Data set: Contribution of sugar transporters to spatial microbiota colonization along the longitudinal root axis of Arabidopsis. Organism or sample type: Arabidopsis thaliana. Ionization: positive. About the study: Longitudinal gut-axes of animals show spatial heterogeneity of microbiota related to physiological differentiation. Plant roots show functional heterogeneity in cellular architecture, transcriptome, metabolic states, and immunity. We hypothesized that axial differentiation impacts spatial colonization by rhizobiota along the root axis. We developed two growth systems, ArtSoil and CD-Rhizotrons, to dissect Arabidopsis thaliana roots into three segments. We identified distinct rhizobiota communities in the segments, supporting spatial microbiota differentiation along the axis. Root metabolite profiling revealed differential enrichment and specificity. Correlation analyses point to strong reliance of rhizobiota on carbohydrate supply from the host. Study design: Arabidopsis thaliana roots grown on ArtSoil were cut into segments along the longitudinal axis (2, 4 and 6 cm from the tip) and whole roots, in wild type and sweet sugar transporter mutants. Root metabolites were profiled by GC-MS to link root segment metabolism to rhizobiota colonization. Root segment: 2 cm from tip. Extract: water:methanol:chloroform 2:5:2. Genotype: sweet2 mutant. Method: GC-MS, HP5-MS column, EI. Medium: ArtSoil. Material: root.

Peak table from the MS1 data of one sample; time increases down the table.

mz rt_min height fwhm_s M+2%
141.0 13.51 3.7e3 2 -
242.1 13.51 2.8e3 2 -
226.0 13.51 2.6e3 2 -
185.0 13.51 2.3e3 2 -
199.0 13.51 1.7e3 3 -
307.1 13.52 1.1e4 2 16
189.1 13.52 9.3e3 2 -
277.1 13.52 3.4e3 2 -
336.1 13.52 1.6e3 2 -
394.2 13.52 1.2e4 2 21
319.1 13.52 1.1e4 2 15
191.0 13.52 6.4e3 3 -
305.1 13.52 4.3e3 2 -
393.2 13.52 4.2e3 2 -
511.2 13.52 3.1e3 2 -
322.1 13.52 2.9e3 2 14
421.1 13.52 2.1e3 2 -
430.2 13.52 1.7e3 2 -
306.1 13.52 2.8e3 2 -
315.1 13.53 7.6e3 2 -
445.2 13.53 5.9e3 2 26
256.0 13.53 3.1e3 2 -
328.0 13.53 2.3e3 2 -
285.0 13.53 2.0e3 2 -
314.1 13.53 2.0e3 2 -
225.0 13.53 1.8e3 2 -
370.1 13.53 5.7e3 1 18
387.1 13.53 3.8e3 2 -
373.0 13.53 1.9e3 2 24
72.1 13.56 1.2e4 2 -
101.0 13.56 9.9e3 5 -
140.0 13.56 8.8e3 2 -
84.0 13.56 8.0e3 2 -
173.1 13.56 7.3e3 2 -
211.0 13.56 5.8e3 3 -
174.0 13.56 4.2e3 2 -
70.0 13.56 3.6e3 2 -
200.0 13.56 3.3e3 2 -
118.0 13.56 2.9e3 2 -
87.0 13.56 2.4e3 4 -
162.0 13.56 2.1e3 2 -
175.0 13.56 1.8e3 3 -
132.0 13.56 1.5e4 2 -
216.1 13.56 1.3e4 2 -
228.1 13.56 1.1e4 2 -
146.1 13.56 1.1e4 2 -
344.2 13.56 1.1e4 2 -
117.0 13.56 1.1e4 5 -
244.1 13.56 1.1e4 2 -
258.1 13.56 9.1e3 2 -
83.1 13.56 8.9e3 2 -
231.1 13.56 8.6e3 2 -
154.1 13.56 8.1e3 2 -
172.1 13.56 8.0e3 2 -
113.1 13.56 7.5e3 2 -
291.1 13.56 7.5e3 2 -
221.1 13.56 7.1e3 5 -
112.0 13.56 6.8e3 2 -
144.0 13.56 6.6e3 2 -
61.0 13.56 4.9e3 2 -
102.0 13.56 4.8e3 2 -
202.1 13.56 4.5e3 2 -
86.0 13.56 4.2e3 2 -
167.0 13.56 3.9e3 2 -
135.0 13.56 3.8e3 4 -
98.0 13.56 3.8e3 2 -
183.0 13.56 3.8e3 2 -
213.0 13.56 3.7e3 2 -
85.0 13.56 3.7e3 2 -
141.1 13.56 3.6e3 2 -
119.0 13.56 3.2e3 3 -
329.1 13.56 2.7e3 3 -
212.0 13.56 2.5e3 2 -
160.0 13.56 2.5e3 2 -
241.0 13.56 2.3e3 4 -
239.0 13.56 2.1e3 2 -
304.1 13.56 2.0e3 2 -
161.0 13.56 1.9e3 2 -
240.0 13.56 1.8e3 2 -
168.0 13.56 1.7e3 2 -
176.0 13.56 1.6e3 2 -
272.1 13.56 9.7e3 2 -
214.0 13.56 3.4e3 2 -
190.0 13.56 3.3e3 2 -
89.0 13.56 2.9e3 4 -
90.0 13.56 2.5e3 2 -
82.0 13.56 2.2e3 2 -
71.0 13.56 2.1e3 3 -
187.0 13.56 2.0e3 3 -
330.1 13.56 1.9e3 2 -
392.1 13.56 1.7e3 3 -
151.0 13.56 1.7e3 3 -
163.0 13.57 3.3e3 3 -
153.1 13.57 2.8e3 2 -
222.0 13.57 2.0e3 2 -
105.0 13.57 2.0e3 6 -
243.1 13.57 7.7e3 2 -
345.2 13.57 4.6e3 2 -
215.1 13.57 2.8e3 2 -
169.0 13.57 6.3e3 2 -
143.0 13.57 6.0e3 3 -
317.1 13.57 3.1e3 2 -
81.0 13.57 2.4e3 2 -
177.0 13.57 2.1e3 2 -
111.0 13.57 1.7e3 2 -
170.0 13.57 1.6e3 3 -
346.1 13.58 3.7e3 3 -
255.0 13.58 3.4e3 3 -
318.1 13.58 3.2e3 2 -
319.1 13.58 2.9e3 2 -
331.0 13.58 6.7e3 2 -
271.1 13.58 2.2e3 2 -
253.0 13.58 1.1e4 2 -
269.0 13.59 2.0e3 2 -
307.1 13.62 4.0e3 2 -
333.1 13.62 3.9e3 3 -
277.1 13.62 2.5e3 2 -
308.1 13.63 1.6e3 2 -
334.1 13.63 1.6e3 2 -
111.0 13.68 2.0e3 2 -
81.0 13.68 1.9e3 2 -
97.0 13.68 2.8e3 3 -
183.0 13.68 1.7e3 2 -
151.0 13.68 1.7e3 2 -
201.1 13.68 7.9e3 2 -
117.0 13.68 7.0e3 2 -
129.0 13.68 6.9e3 2 -
204.1 13.68 6.2e3 2 -
152.1 13.68 4.7e3 2 -
104.0 13.68 3.3e3 2 -
135.0 13.68 2.8e3 2 -
83.1 13.68 2.6e3 2 -
150.0 13.68 2.1e3 2 -
110.0 13.68 2.1e3 3 -
125.0 13.68 1.6e3 2 -
221.0 13.69 1.3e4 2 11
317.2 13.69 1.2e4 2 17
103.0 13.69 1.0e4 2 -
251.1 13.69 9.2e3 2 -
247.1 13.69 4.5e3 2 17
310.1 13.69 3.3e3 2 -
193.0 13.69 2.5e3 2 -
185.0 13.69 2.1e3 2 -
118.0 13.69 2.0e3 2 -
202.1 13.69 2.0e3 2 -
178.0 13.69 2.0e3 1 -
93.0 13.69 1.8e3 2 -
199.0 13.69 1.8e3 2 -
140.1 13.69 4.2e3 2 -
257.1 13.69 3.6e3 2 -
220.0 13.69 1.9e3 2 -
299.0 13.70 5.1e3 2 22
188.0 13.70 4.0e3 2 -
172.0 13.70 1.9e3 3 -
312.0 13.70 1.7e3 2 -
174.0 13.71 2.2e3 4 -
314.1 13.72 3.5e3 2 -
333.1 13.74 2.4e3 2 -
276.0 13.74 1.7e3 2 -
292.1 13.75 1.4e4 2 19
307.1 13.75 3.0e3 2 -
277.1 13.75 2.0e3 2 -
305.1 13.75 2.3e3 2 -
107.0 13.82 4.2e3 3 -
92.0 13.82 1.9e3 2 -
91.0 13.82 7.7e3 2 -
93.0 13.82 7.1e3 2 -
65.0 13.82 4.4e3 2 -
94.0 13.82 4.2e3 2 -
119.0 13.82 3.3e3 3 -
116.0 13.83 1.8e3 3 -
89.0 13.84 2.3e3 3 -
307.1 13.84 1.6e3 2 -
245.1 13.84 2.7e3 2 -
128.1 13.84 1.0e4 2 -
172.1 13.84 3.9e3 2 -
115.0 13.84 3.4e3 3 -
156.0 13.84 2.2e3 3 -
82.0 13.84 2.0e3 2 -
68.0 13.84 1.8e3 2 -
219.0 13.84 1.8e3 3 -
186.0 13.84 1.8e3 2 -
244.1 13.85 8.9e3 2 -
258.1 13.85 5.4e3 2 -
129.0 13.85 3.5e3 3 -
218.0 13.85 2.3e3 3 -
276.0 13.85 2.1e3 4 -
259.1 13.85 1.9e3 2 -
392.2 13.85 4.3e3 4 -
302.1 13.85 3.8e3 3 -
154.0 13.85 1.8e3 3 -
350.1 13.86 2.2e3 1 -
206.0 13.87 1.8e3 3 -
204.1 13.87 1.3e4 2 -
205.0 13.88 4.7e3 3 -
192.9 13.88 2.8e3 3 -
87.0 13.88 1.9e3 3 -
325.0 13.89 1.0e4 2 -
415.0 13.89 5.6e3 2 -
477.0 13.89 3.2e3 2 21
279.0 13.89 2.9e3 2 -
250.9 13.89 2.1e3 2 -
417.0 13.89 2.1e3 2 -
328.9 13.89 1.6e3 2 -
295.1 13.89 1.2e4 2 21
267.0 13.89 1.2e4 2 17
459.0 13.89 9.6e3 2 -
475.0 13.89 9.0e3 2 -
326.9 13.89 7.2e3 2 -
191.0 13.89 5.0e3 3 -
265.0 13.89 4.5e3 2 -
489.1 13.89 4.4e3 2 -
384.9 13.89 3.4e3 2 -
413.1 13.89 3.3e3 2 -
339.0 13.89 3.2e3 2 -
145.0 13.89 3.1e3 2 -
399.0 13.89 3.0e3 2 -
327.9 13.89 2.8e3 2 -
248.9 13.89 2.7e3 2 -
387.0 13.89 2.0e3 2 -
266.0 13.89 1.8e3 2 -
460.9 13.89 3.2e3 2 19
490.1 13.89 2.4e3 2 -
491.1 13.89 1.6e3 2 24
299.0 13.91 3.3e3 2 -
270.0 13.92 1.6e3 2 -
246.1 13.93 2.0e3 2 -
193.0 13.95 4.6e3 2 -
370.1 13.95 2.2e3 1 24
174.0 13.97 2.2e3 2 -
189.0 13.97 2.3e3 5 -
191.1 13.97 1.2e4 2 -
205.1 13.97 6.1e3 2 -
142.0 13.97 3.9e3 3 -
218.0 13.97 2.3e3 4 -
206.1 13.98 2.6e3 2 -
217.1 13.98 7.5e3 4 -
199.0 13.98 1.7e3 7 -
157.1 13.99 6.1e3 2 -
256.1 13.99 4.3e3 2 -
171.0 14.00 2.3e3 3 -
117.0 14.00 7.6e3 3 -
333.1 14.00 6.4e3 2 27
292.1 14.00 4.3e3 2 -
259.0 14.00 2.5e3 3 -
219.0 14.00 2.4e3 4 -
163.0 14.00 1.8e3 2 -
118.0 14.00 1.6e3 3 -
143.0 14.01 3.8e3 3 -
229.1 14.01 2.8e3 2 -
190.0 14.01 1.9e3 3 -
150.0 14.01 1.7e3 3 -
211.0 14.01 1.4e4 2 20
183.0 14.01 9.2e3 2 -
305.1 14.01 8.8e3 2 -
133.0 14.01 8.7e3 2 -
257.1 14.01 8.1e3 2 -
129.0 14.01 8.0e3 2 -
221.0 14.01 7.0e3 3 -
231.0 14.01 5.0e3 2 24
285.0 14.01 3.5e3 2 27
185.0 14.01 3.2e3 2 -
306.1 14.01 3.1e3 2 -
303.1 14.01 3.1e3 2 -
115.0 14.01 3.0e3 3 -
319.1 14.01 2.9e3 2 -
258.0 14.01 2.9e3 3 -
215.0 14.01 2.7e3 2 -
116.0 14.01 2.0e3 3 -
307.1 14.01 2.0e3 2 -
331.0 14.01 1.8e3 2 -
99.0 14.01 1.6e3 2 -
465.2 14.01 1.1e4 2 27
67.0 14.01 4.0e3 2 -
72.1 14.01 3.5e3 3 -
301.0 14.01 3.0e3 2 -
222.0 14.01 2.1e3 3 -
128.0 14.06 1.8e3 4 -
242.1 14.07 1.8e3 2 -
98.0 14.08 1.6e3 2 -
346.2 14.08 3.4e3 2 14
262.1 14.08 2.3e3 2 -
132.0 14.08 1.1e4 2 -
160.1 14.08 8.8e3 2 9
116.0 14.08 2.4e3 3 -
144.0 14.08 1.8e3 2 -
84.0 14.08 1.7e3 4 -
129.0 14.09 8.6e3 2 -
145.0 14.09 7.1e3 2 -
201.1 14.09 2.9e3 1 -
95.0 14.09 2.0e3 3 -
256.1 14.09 1.9e3 2 -
241.1 14.09 1.7e3 2 -
83.0 14.09 1.7e3 3 -
81.0 14.09 1.6e3 3 -
204.0 14.09 3.4e3 3 -
300.1 14.09 2.3e3 2 -
257.1 14.09 2.1e3 2 -
217.1 14.10 6.3e3 3 -
218.1 14.10 3.4e3 3 -
191.0 14.11 3.0e3 4 -
189.0 14.11 2.3e3 6 -
231.0 14.11 2.0e3 3 -
292.1 14.12 6.2e3 2 16
333.1 14.12 5.1e3 2 -
219.0 14.12 2.7e3 3 -
334.1 14.12 1.9e3 2 -
305.1 14.12 2.2e3 3 -
428.2 14.18 2.0e3 2 -
89.0 14.19 2.0e3 4 -
174.1 14.20 3.9e3 2 -
200.0 14.20 1.6e3 2 -
173.0 14.20 2.2e3 3 -
316.1 14.21 3.8e3 2 13
379.1 14.26 1.9e3 2 -
159.0 14.28 2.2e3 3 -
189.0 14.28 3.8e3 5 -
230.0 14.28 1.6e3 2 -
319.1 14.28 1.6e3 5 -
163.0 14.28 1.9e3 4 -
119.0 14.28 1.7e3 3 -
217.1 14.29 1.1e4 3 -
129.0 14.29 1.0e4 2 -
103.0 14.29 9.0e3 3 -
117.0 14.29 7.6e3 3 -
89.0 14.29 5.4e3 3 -
231.1 14.29 4.5e3 2 26
101.0 14.29 4.2e3 3 -
191.0 14.29 4.0e3 3 -
172.1 14.29 3.8e3 2 -
218.1 14.29 3.6e3 4 -
116.0 14.29 3.4e3 3 -
200.0 14.29 2.9e3 2 -
261.0 14.29 2.2e3 3 -
109.9 14.29 2.0e3 2 -
156.0 14.29 1.8e3 3 -
216.0 14.29 1.6e3 3 -
205.1 14.29 4.6e3 3 -
143.0 14.29 4.0e3 3 -
214.0 14.29 2.6e3 2 -
361.1 14.29 2.5e3 2 -
176.0 14.29 2.5e3 2 -
215.1 14.29 2.3e3 3 -
244.0 14.29 2.1e3 3 -
228.0 14.29 1.6e3 2 -
258.0 14.29 1.6e3 3 -
118.0 14.29 1.6e3 4 -
204.1 14.29 4.4e3 3 -
257.0 14.29 1.8e3 8 -
160.0 14.32 2.0e3 3 -
275.1 14.33 2.4e3 2 -
308.1 14.34 4.1e3 2 -
264.1 14.36 7.5e3 2 -
279.1 14.36 2.2e3 2 -
265.0 14.37 2.4e3 2 -
270.0 14.38 1.8e3 3 -
207.0 14.39 8.9e3 2 -
281.0 14.39 6.4e3 2 -
355.0 14.39 2.1e3 2 -
340.9 14.39 1.6e3 2 -
295.1 14.39 5.7e3 2 -
369.1 14.39 3.8e3 2 24
243.0 14.39 2.5e3 2 -
175.0 14.39 2.4e3 2 -
296.0 14.39 2.2e3 2 -
282.0 14.39 2.2e3 2 -
159.0 14.39 2.1e3 2 -
82.9 14.39 1.7e3 3 -
335.1 14.39 3.9e3 2 -
242.0 14.39 3.4e3 2 -
219.0 14.39 2.6e3 2 -
271.1 14.40 2.1e3 2 -
345.1 14.42 2.3e3 3 -
344.0 14.43 1.6e3 2 -
327.0 14.43 1.3e4 2 -
156.0 14.43 7.1e3 2 -
328.0 14.43 5.2e3 2 -
343.1 14.43 3.2e3 2 -
248.9 14.43 2.0e3 2 -
405.1 14.43 1.3e4 2 21
329.0 14.43 3.5e3 2 -
253.0 14.43 2.6e3 3 -
179.0 14.47 4.0e3 2 -
110.0 14.47 2.4e3 2 -
361.1 14.47 1.9e3 2 -
173.0 14.51 5.9e3 4 -
157.0 14.51 4.8e3 2 -
316.1 14.51 3.3e3 3 -
245.1 14.51 2.4e3 2 -
172.1 14.53 4.1e3 2 -
263.1 14.53 3.1e3 2 -
202.0 14.53 2.2e3 3 -
334.1 14.53 1.8e3 2 -
277.1 14.53 1.1e4 2 -
133.0 14.53 1.1e4 2 -
204.1 14.53 5.9e3 2 -
89.0 14.53 4.3e3 3 -
335.1 14.53 4.0e3 2 -
201.0 14.53 3.5e3 3 -
231.0 14.53 2.6e3 3 -
